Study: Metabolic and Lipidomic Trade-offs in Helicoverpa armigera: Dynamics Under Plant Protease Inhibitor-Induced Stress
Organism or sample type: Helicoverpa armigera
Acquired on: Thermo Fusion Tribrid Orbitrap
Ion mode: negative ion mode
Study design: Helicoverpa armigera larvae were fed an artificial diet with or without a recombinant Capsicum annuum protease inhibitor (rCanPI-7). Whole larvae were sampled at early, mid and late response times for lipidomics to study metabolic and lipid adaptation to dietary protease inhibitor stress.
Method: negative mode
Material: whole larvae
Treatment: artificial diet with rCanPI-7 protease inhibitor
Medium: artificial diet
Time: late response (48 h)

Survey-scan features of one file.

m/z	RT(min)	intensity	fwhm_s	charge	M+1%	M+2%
943.4745	10.31	3.8e4	8	-	-	-
1010.4584	10.31	2.9e4	8	-	-	-
623.4914	10.31	2.7e4	16	-	-	-
473.4220	10.31	2.0e4	12	-	-	-
681.5341	10.31	2.0e4	17	-	-	-
615.4572	10.31	2.0e4	17	-	-	-
671.5130	10.31	1.5e4	17	-	-	-
784.5580	10.31	1.1e4	8	-	-	-
733.5077	10.31	1.1e4	15	-	-	-
603.5010	10.31	1.0e4	16	-	-	-
779.5357	10.31	1.0e4	10	-	-	-
787.5629	10.34	3.6e4	19	1	55	-
848.4682	10.37	7.4e4	14	1	56	13
553.4670	10.37	6.7e4	12	-	-	-
796.4687	10.37	4.8e4	7	-	-	-
614.4651	10.37	3.6e4	21	-	-	-
540.4644	10.37	3.3e4	14	-	-	-
790.5167	10.37	2.8e4	30	1	45	-
770.4542	10.37	1.4e4	12	-	-	-
739.4496	10.39	2.9e4	12	-	-	-
801.5086	10.39	2.6e4	14	-	-	-
737.5179	10.39	2.2e4	8	-	-	-
566.4895	10.39	1.4e4	19	-	-	-
675.5105	10.42	1.1e5	15	1	36	-
850.5618	10.42	1.0e5	17	1	43	16
595.4601	10.45	2.9e4	19	-	-	-
826.4694	10.45	2.6e4	21	1	64	-
738.4297	10.45	2.4e4	10	-	-	-
766.5403	10.48	6.3e4	19	-	-	-
687.5108	10.48	6.0e4	14	1	40	-
206.7669	10.48	5.1e4	9	-	-	-
621.4757	10.48	4.9e4	19	1	29	-
206.8900	10.48	3.9e4	18	-	-	-
742.5438	10.48	3.5e4	37	-	-	-
206.6445	10.48	3.4e4	18	-	-	-
759.5190	10.48	2.7e4	18	-	-	-
820.5408	10.48	2.2e4	25	-	-	-
206.8931	10.48	1.9e4	19	-	-	-
856.5727	10.48	1.5e4	21	-	-	-
206.6417	10.51	9.2e4	23	-	-	-
565.4857	10.51	3.5e4	30	-	-	-
207.1401	10.51	1.3e4	21	-	-	-
869.5720	10.51	9.5e3	18	-	-	-
685.4845	10.53	4.6e4	19	1	27	-
826.4951	10.56	8.0e4	19	1	50	20
748.5594	10.56	5.0e4	18	1	15	-
767.5452	10.56	3.4e4	21	-	-	-
911.5258	10.56	2.0e4	19	-	-	-
735.5926	10.56	1.5e4	35	-	-	-
898.5628	10.56	1.5e4	27	-	-	-
683.5159	10.56	1.4e4	7	-	-	-
957.5246	10.56	1.3e4	18	-	-	-
826.4303	10.56	1.1e4	18	-	-	-
761.5659	10.56	1.0e4	12	-	-	-
711.5001	10.59	8.6e4	18	-	-	-
833.6510	10.59	1.8e4	16	-	-	-
617.4802	10.59	1.7e4	16	-	-	-
735.5275	10.59	1.6e4	27	-	-	-
559.4746	10.59	1.4e4	33	1	41	-
367.3588	10.59	1.0e4	14	-	-	-
894.4989	10.62	1.5e4	21	-	-	-
720.5020	10.62	1.3e4	21	-	-	-
647.5163	10.62	1.1e4	18	1	64	-
818.5351	10.65	1.0e5	27	1	50	-
772.5591	10.65	7.3e4	14	1	43	-
824.5713	10.65	6.6e4	7	-	-	-
671.4678	10.65	5.6e4	21	1	33	-
910.5232	10.65	3.5e4	28	-	-	-
760.5609	10.65	2.2e4	12	-	-	-
1173.7646	10.65	2.1e4	16	-	-	-
728.5197	10.65	2.0e4	9	-	-	-
956.5192	10.65	2.0e4	27	-	-	-
837.5430	10.65	1.7e4	16	-	-	-
940.5383	10.65	1.5e4	23	-	-	-
831.5486	10.65	1.2e4	16	-	-	-
870.5905	10.65	1.1e4	21	-	-	-
826.6920	10.65	1.1e4	14	-	-	-
892.5340	10.65	1.1e4	16	-	-	-
768.4844	10.65	1.0e4	20	-	-	-
885.5507	10.65	9.7e3	23	-	-	-
813.5427	10.68	1.0e5	23	1	51	10
721.5026	10.68	2.2e4	18	-	-	-
662.4793	10.68	1.7e4	11	-	-	-
624.4954	10.68	1.0e4	31	-	-	-
697.4837	10.71	4.9e4	20	1	36	-
843.5492	10.71	4.7e4	27	1	54	45
771.5689	10.74	5.1e4	27	-	-	-
891.5478	10.74	1.8e4	14	1	42	-
846.5551	10.74	1.2e4	16	1	52	-
501.3963	10.74	9.5e3	16	-	-	-
1175.7795	10.77	4.5e4	14	1	86	-
756.4819	10.77	4.0e4	11	1	44	-
795.4887	10.77	3.1e4	9	1	45	-
936.5226	10.77	1.9e4	14	1	53	-
881.5293	10.77	1.7e4	16	-	-	-
872.5657	10.77	1.3e4	11	-	-	-
852.5777	10.80	9.8e4	14	1	54	16
550.4855	10.80	9.0e4	9	1	33	-
929.5399	10.80	8.1e4	16	1	55	17
1030.5253	10.80	7.3e4	13	1	64	16
